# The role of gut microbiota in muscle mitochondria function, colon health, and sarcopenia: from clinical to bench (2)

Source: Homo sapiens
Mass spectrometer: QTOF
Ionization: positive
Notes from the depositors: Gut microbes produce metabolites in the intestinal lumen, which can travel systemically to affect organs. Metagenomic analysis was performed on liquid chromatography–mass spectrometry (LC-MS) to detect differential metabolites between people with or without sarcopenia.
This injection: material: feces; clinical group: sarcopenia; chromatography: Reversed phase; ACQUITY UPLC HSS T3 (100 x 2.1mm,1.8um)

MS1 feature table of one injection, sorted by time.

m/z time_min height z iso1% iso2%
158.118 1.72 4.5e2 - - -
115.039 1.72 4.3e2 - - -
326.176 1.72 3.9e2 - - -
397.162 1.72 3.8e2 - - -
239.052 1.72 3.6e2 - - -
272.123 1.72 3.4e2 - - -
307.131 1.72 3.3e2 - - -
309.179 1.72 3.2e2 - - -
231.170 1.73 1.2e3 - - -
189.123 1.73 6.1e2 - - -
289.058 1.73 5.9e2 - - -
215.138 1.73 4.9e2 - - -
226.071 1.73 4.4e2 - - -
325.176 1.73 4.1e2 - - -
266.113 1.73 3.8e2 - - -
255.170 1.73 3.8e2 - - -
235.109 1.73 3.5e2 - - -
169.133 1.73 3.5e2 - - -
398.201 1.73 2.9e2 - - -
196.108 1.74 1.3e3 - - -
219.134 1.74 1.0e3 - - -
289.129 1.74 9.7e2 - - -
457.131 1.74 8.2e2 - - -
101.060 1.74 8.2e2 - - -
293.150 1.74 7.2e2 - - -
311.160 1.74 6.5e2 - - -
452.176 1.74 5.9e2 - - -
324.142 1.74 4.9e2 - - -
338.178 1.74 4.6e2 - - -
271.129 1.74 4.6e2 - - -
275.080 1.74 4.6e2 - - -
163.122 1.74 4.3e2 - - -
258.134 1.74 3.8e2 - - -
367.151 1.74 3.8e2 - - -
231.114 1.74 3.3e2 - - -
359.189 1.74 3.1e2 - - -
308.151 1.74 2.9e2 - - -
422.224 1.74 2.9e2 - - -
239.114 1.75 1.7e3 - - -
297.145 1.75 1.3e3 - - -
